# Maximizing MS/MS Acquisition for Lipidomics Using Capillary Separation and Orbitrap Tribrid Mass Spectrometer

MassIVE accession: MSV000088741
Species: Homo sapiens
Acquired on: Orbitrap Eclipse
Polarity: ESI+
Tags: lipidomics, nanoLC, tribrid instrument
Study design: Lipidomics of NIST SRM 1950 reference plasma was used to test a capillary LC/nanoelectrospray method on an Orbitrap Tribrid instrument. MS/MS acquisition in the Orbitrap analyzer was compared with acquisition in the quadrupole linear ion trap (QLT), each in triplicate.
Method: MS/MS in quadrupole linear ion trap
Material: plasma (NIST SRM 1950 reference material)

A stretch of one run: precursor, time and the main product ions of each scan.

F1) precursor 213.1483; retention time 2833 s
[69.0480,100]
[56.9240,75]
[54.8910,74]
[99.1060,51]
[141.0330,44]
[83.0980,41]
[111.0130,38]
[109.0540,34]
[171.0221,32]
[95.0390,31]
[66.9480,27]
[139.1600,24]
[166.9540,23]
[106.9880,21]
[157.0480,20]
[88.0851,18]
[195.2220,15]
[120.9940,15]

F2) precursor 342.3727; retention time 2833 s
[56.9290,100]
[70.9890,50]
[85.1121,47]
[72.9880,46]
[81.0680,40]
[83.0840,39]
[88.0700,29]
[324.2291,28]
[74.0710,26]
[72.0451,26]
[224.9980,19]
[299.1220,18]
[167.1591,18]
[281.9660,17]
[209.0530,15]
[206.9571,14]
[183.9250,14]
[54.9591,14]

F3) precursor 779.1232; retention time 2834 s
[88.1090,100]
[514.0980,93]
[718.9530,88]
[581.8251,81]
[429.7371,76]
[550.0731,61]
[102.1090,48]
[524.9301,46]
[471.7440,42]
[518.0990,38]
[513.6950,36]
[428.7910,36]
[582.2290,34]
[545.8200,33]
[471.0090,33]
[403.0731,28]
[544.7820,26]
[513.0861,26]

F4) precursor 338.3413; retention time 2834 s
[56.9660,100]
[100.0851,66]
[249.2061,54]
[213.2330,44]
[193.0250,31]
[97.0780,31]
[209.9221,30]
[111.0970,29]
[227.1190,28]
[182.0660,28]
[165.1690,28]
[277.0540,27]
[221.0581,25]
[83.0311,25]
[109.1370,24]
[210.2290,24]
[137.1150,22]
[58.9560,21]

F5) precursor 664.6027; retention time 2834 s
[496.3491,100]
[540.9180,89]
[552.3940,86]
[513.8790,63]
[608.4500,57]
[622.8660,52]
[498.8420,47]
[456.6971,31]
[495.3040,29]
[429.7430,29]
[471.7761,28]
[414.6710,22]
[527.8181,16]
[512.8231,15]
[551.4041,15]
[369.2640,13]
[470.7970,13]
[440.2821,11]

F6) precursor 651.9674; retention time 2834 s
[552.0090,100]
[509.9240,73]
[467.6830,47]
[425.7540,41]
[584.0650,21]
[482.8640,18]
[525.0651,15]
[383.9311,15]
[355.7591,14]
[524.7390,13]
[399.8250,12]
[370.7961,10]
[440.8090,8]
[551.6130,8]
[265.1420,7]
[513.8350,7]
[399.0860,6]
[583.6250,6]

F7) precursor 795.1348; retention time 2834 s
[102.0760,100]
[551.8880,17]
[583.9040,14]
[184.0240,13]
[425.7200,7]
[441.7590,4]
[185.0921,4]
[652.4051,3]
[657.6050,3]
[368.1050,3]
[582.9660,3]
[525.1971,3]
[147.0940,3]
[481.7950,3]
[123.0890,3]
[510.1311,2]
[511.8080,2]
[549.6430,2]

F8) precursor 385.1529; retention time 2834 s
[227.1050,100]
[225.0190,56]
[241.1110,46]
[301.1400,45]
[358.8531,29]
[223.1651,26]
[148.9490,26]
[73.0170,24]
[166.9800,20]
[228.8840,20]
[299.1330,20]
[226.0870,19]
[221.1240,18]
[239.1310,18]
[297.0451,16]
[91.0560,16]
[239.9951,15]
[222.7870,14]

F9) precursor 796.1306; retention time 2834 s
[102.0741,100]
[103.1420,16]
[428.7921,12]
[431.7980,7]
[771.6871,7]
[427.9190,6]
[554.7070,6]
[571.9790,5]
[513.0790,5]
[168.9440,4]
[555.4680,4]
[553.8801,4]
[423.8660,4]
[555.0090,4]
[184.0501,3]
[674.1260,3]
[551.7690,3]
[569.0190,3]

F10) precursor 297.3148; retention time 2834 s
[227.0520,100]
[225.1010,31]
[57.0000,30]
[54.9270,29]
[73.0440,26]
[226.0031,23]
[80.9841,19]
[282.9480,14]
[97.0170,14]
[229.0020,13]
[69.0110,12]
[281.0670,12]
[71.0281,11]
[83.0750,10]
[74.9770,9]
[111.0980,7]
[279.1350,7]
[93.0141,6]

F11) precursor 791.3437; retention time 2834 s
[184.0600,100]
[315.3860,36]
[775.3650,28]
[102.1061,26]
[314.3120,24]
[651.4291,19]
[85.9601,5]
[688.5650,5]
[314.9471,5]
[522.0440,5]
[551.1390,4]
[345.9750,4]
[716.2410,4]
[271.0710,4]
[580.9740,4]
[739.6600,4]
[594.7751,3]
[147.0531,3]

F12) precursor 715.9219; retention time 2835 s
[510.9560,100]
[384.7880,59]
[468.8090,55]
[578.9100,54]
[514.8090,43]
[426.8250,42]
[606.0120,38]
[441.8570,38]
[483.7721,27]
[542.8420,26]
[356.8911,26]
[399.6920,24]
[469.2480,17]
[521.9010,16]
[592.3140,16]
[400.7640,15]
[564.0090,15]
[564.9081,13]
